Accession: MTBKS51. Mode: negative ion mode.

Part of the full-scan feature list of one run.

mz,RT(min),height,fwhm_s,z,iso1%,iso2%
137.010,4.20,5.9e1,53,-,-,-
1371.318,4.20,2.2e1,4,-,-,-
179.041,4.20,1.1e1,3,-,-,-
770.191,4.21,2.4e1,4,-,-,-
133.015,4.21,2.0e1,3,-,-,-
183.020,4.21,1.3e1,6,-,-,-
134.990,4.21,1.2e1,11,-,-,-
163.047,4.22,2.2e1,4,-,-,-
534.170,4.22,2.1e1,4,-,-,-
146.937,4.22,1.5e1,8,-,-,-
401.181,4.24,4.4e1,3,-,-,-
438.177,4.24,4.1e1,2,-,-,-
747.244,4.24,2.1e1,6,-,-,-
510.192,4.25,5.1e0,4,-,-,-
389.124,4.26,4.8e1,6,-,-,-
518.149,4.26,2.1e1,4,-,-,-
518.158,4.27,2.1e1,4,-,-,-
385.125,4.27,1.9e1,7,-,-,-
193.047,4.27,1.1e1,4,-,-,-
511.225,4.27,8.1e0,3,-,-,-
402.088,4.28,5.3e1,4,-,-,-
973.329,4.28,1.9e1,7,-,-,-
235.121,4.29,5.3e1,4,-,-,-
915.277,4.29,5.0e1,3,-,-,-
1249.295,4.29,2.2e1,2,-,-,-
161.046,4.29,1.5e1,3,-,-,-
146.944,4.29,1.1e1,5,-,-,-
101.025,4.30,2.0e1,4,-,-,-
117.929,4.30,9.1e0,8,-,-,-
492.098,4.30,7.1e0,5,-,-,-
657.162,4.31,3.0e1,3,2,65,-
757.292,4.31,6.1e0,5,-,-,-
581.190,4.32,5.6e1,4,-,-,-
162.987,4.34,1.2e1,3,-,-,-
103.925,4.35,1.7e1,4,-,-,-
756.215,4.35,1.6e1,5,-,-,-
174.881,4.35,6.1e0,4,-,-,-
843.319,4.35,6.1e0,5,-,-,-
777.271,4.36,2.3e1,5,-,-,-
112.988,4.36,4.1e0,4,-,-,-
944.332,4.38,5.0e1,4,-,-,-
102.950,4.38,2.5e1,16,-,-,-
477.054,4.38,9.7e0,5,-,-,-
530.105,4.39,2.5e1,4,-,-,-
183.013,4.39,2.1e1,3,-,-,-
975.359,4.39,1.1e1,5,-,-,-
845.295,4.39,9.4e0,4,-,-,-
118.997,4.39,9.1e0,6,-,-,-
431.195,4.40,2.7e1,4,1,27,-
447.049,4.40,2.5e1,6,-,-,-
826.258,4.40,8.1e0,4,-,-,-
612.205,4.40,5.1e0,3,-,-,-
748.172,4.41,1.9e1,3,-,-,-
115.919,4.41,1.1e1,3,-,-,-
582.095,4.41,3.7e1,3,-,-,-
134.992,4.43,1.3e1,7,-,-,-
145.931,4.43,1.1e1,3,-,-,-
419.136,4.44,3.8e1,3,-,-,-
553.212,4.44,7.1e0,3,-,-,-
146.940,4.45,1.7e1,6,-,-,-
162.988,4.45,1.7e1,5,-,-,-
103.923,4.45,1.4e1,7,-,-,-
173.876,4.45,1.1e1,5,-,-,-
162.983,4.46,1.4e1,4,-,-,-
217.853,4.46,6.1e0,2,-,-,-
828.294,4.47,3.3e1,4,-,-,-
633.253,4.47,3.9e1,2,-,-,-
206.977,4.47,1.8e1,10,-,-,-
145.927,4.47,9.1e0,4,-,-,-
829.304,4.48,5.0e1,4,-,-,-
973.334,4.48,1.0e1,5,-,-,-
100.932,4.48,6.2e0,6,-,-,-
229.020,4.48,6.1e0,5,-,-,-
777.261,4.51,2.1e1,6,-,-,-
549.010,4.52,2.0e1,4,-,-,-
1028.273,4.52,3.3e1,3,-,-,-
152.898,4.52,2.6e1,4,-,-,-
115.925,4.52,1.1e1,9,-,-,-
957.136,4.52,8.1e0,3,-,-,-
981.114,4.53,8.5e0,2,-,-,-
465.068,4.54,4.4e1,4,-,-,-
1003.316,4.54,6.6e0,5,-,-,-
476.054,4.56,6.1e0,3,-,-,-
512.050,4.57,3.6e1,3,-,-,-
526.121,4.57,3.3e1,4,-,-,-
473.160,4.58,5.8e1,2,-,-,-
179.058,4.58,2.5e1,4,-,-,-
117.930,4.58,1.1e1,3,-,-,-
723.211,4.59,4.4e1,3,-,-,-
754.230,4.59,3.0e1,4,-,-,-
871.308,4.61,1.8e1,3,-,-,-
645.139,4.62,4.9e1,4,-,-,-
630.072,4.62,4.8e1,3,-,-,-
665.131,4.62,4.6e1,4,-,-,-
581.177,4.62,3.7e1,6,-,-,-
720.104,4.62,1.7e1,4,-,-,-
723.078,4.62,1.6e1,3,-,-,-
985.349,4.62,1.0e1,4,-,-,-
719.082,4.63,1.7e1,3,-,-,-
707.105,4.63,1.7e1,3,-,-,-
619.119,4.63,1.1e1,3,-,-,-
817.315,4.63,4.1e0,5,-,-,-
960.374,4.64,3.6e1,5,-,-,-
134.990,4.64,1.4e1,4,-,-,-
975.373,4.65,5.7e1,5,1,46,-
480.059,4.66,3.6e1,5,-,-,-
575.272,4.66,8.1e0,5,-,-,-
385.121,4.67,5.2e1,2,-,-,-
618.109,4.67,4.1e1,2,-,-,-
777.281,4.68,1.8e1,4,-,-,-
492.102,4.69,1.7e1,5,-,-,-
599.205,4.69,6.1e0,4,-,-,-
190.931,4.70,9.1e0,7,-,-,-
162.983,4.71,1.2e1,4,-,-,-
103.920,4.72,1.4e1,10,-,-,-
118.994,4.72,7.1e0,10,-,-,-
116.930,4.73,5.9e1,30,-,-,-
797.288,4.73,3.3e1,5,-,-,-
510.188,4.73,3.2e1,4,-,-,-
102.950,4.73,3.1e1,18,-,-,-
834.210,4.73,2.0e1,2,-,-,-
146.941,4.73,1.5e1,13,-,-,-
764.122,4.74,4.3e1,3,-,-,-
134.987,4.74,1.1e1,4,-,-,-
161.048,4.75,3.5e1,4,-,-,-
519.182,4.75,5.3e0,4,-,-,-
718.279,4.76,5.0e1,9,-,-,-
585.198,4.76,4.2e1,7,-,-,-
555.218,4.76,3.0e1,6,-,-,-
577.146,4.79,3.3e1,3,-,-,-
604.045,4.80,4.7e1,4,-,-,-
385.145,4.80,2.6e1,3,-,-,-
146.947,4.80,1.4e1,4,-,-,-
371.118,4.81,2.8e1,3,-,-,-
865.223,4.81,6.1e0,5,-,-,-
387.164,4.82,5.6e1,4,-,-,-
754.232,4.82,3.9e1,3,-,-,-
173.870,4.82,9.1e0,5,-,-,-
225.117,4.83,3.3e1,3,-,-,-
115.922,4.83,1.4e1,12,-,-,-
134.991,4.83,1.2e1,5,-,-,-
1375.339,4.84,2.0e1,4,-,-,-
103.920,4.85,8.4e0,3,-,-,-
183.016,4.85,1.7e1,9,-,-,-
913.332,4.86,2.3e1,4,-,-,-
565.188,4.88,5.3e1,3,-,-,-
506.126,4.89,2.9e1,4,-,-,-
396.013,4.89,1.8e1,5,-,-,-
342.108,4.90,5.8e1,7,-,-,-
1806.215,4.90,5.6e1,3,-,-,-
807.021,4.90,3.2e1,4,-,-,-
323.040,4.90,3.1e1,5,-,-,-
1128.079,4.90,3.1e1,6,-,-,-
355.068,4.90,2.9e1,4,-,-,-
1065.181,4.90,2.7e1,3,-,-,-
115.921,4.90,2.1e1,12,-,-,-
808.307,4.91,5.8e1,3,-,-,-
1356.279,4.91,5.0e1,4,-,-,-
1465.114,4.91,4.9e1,2,-,-,-
224.317,4.91,4.6e1,3,-,-,-
151.039,4.91,3.8e1,4,-,-,-
153.058,4.91,3.5e1,4,-,-,-
723.130,4.91,3.3e1,4,-,-,-
687.079,4.91,2.4e1,4,-,-,-
504.143,4.91,2.2e1,4,-,-,-
1064.149,4.91,1.7e1,3,-,-,-
115.925,4.91,1.7e1,8,-,-,-
1143.065,4.91,1.4e1,4,-,-,-
1042.170,4.92,5.2e1,4,1,88,-
764.046,4.92,4.5e1,8,-,-,-
437.003,4.92,4.0e1,5,-,-,-
433.111,4.92,3.3e1,3,-,-,-
203.073,4.92,3.2e1,9,-,-,-
526.012,4.92,2.7e1,4,-,-,-
742.072,4.92,2.7e1,6,-,-,-
1408.180,4.92,2.6e1,3,-,-,-
1464.149,4.92,2.6e1,6,-,-,-
1068.128,4.92,2.6e1,3,-,-,-
697.148,4.92,2.4e1,4,-,-,-
804.017,4.93,3.5e1,5,-,-,-
150.034,4.93,3.2e1,6,-,-,-
1093.285,4.93,2.9e1,3,-,-,-
437.999,4.93,2.5e1,5,-,-,-
463.115,4.93,2.0e1,4,-,-,-
137.015,4.94,5.3e1,4,-,-,-
422.992,4.94,3.9e1,5,-,-,-
823.291,4.94,3.5e1,4,-,-,-
824.321,4.94,2.0e1,5,-,-,-
467.166,4.95,3.5e1,4,-,-,-
351.163,4.95,3.1e1,2,-,-,-
433.118,4.95,2.5e1,4,-,-,-
394.003,4.95,1.7e1,3,-,-,-
769.036,4.95,1.6e1,4,-,-,-
807.302,4.96,2.9e1,3,-,-,-
579.147,4.96,2.9e1,3,-,-,-
351.010,4.96,2.0e1,8,-,-,-
263.059,4.96,1.9e1,5,-,-,-
779.306,4.96,1.6e1,2,-,-,-
578.164,4.97,4.6e1,4,-,-,-
1463.125,4.97,1.0e1,4,-,-,-
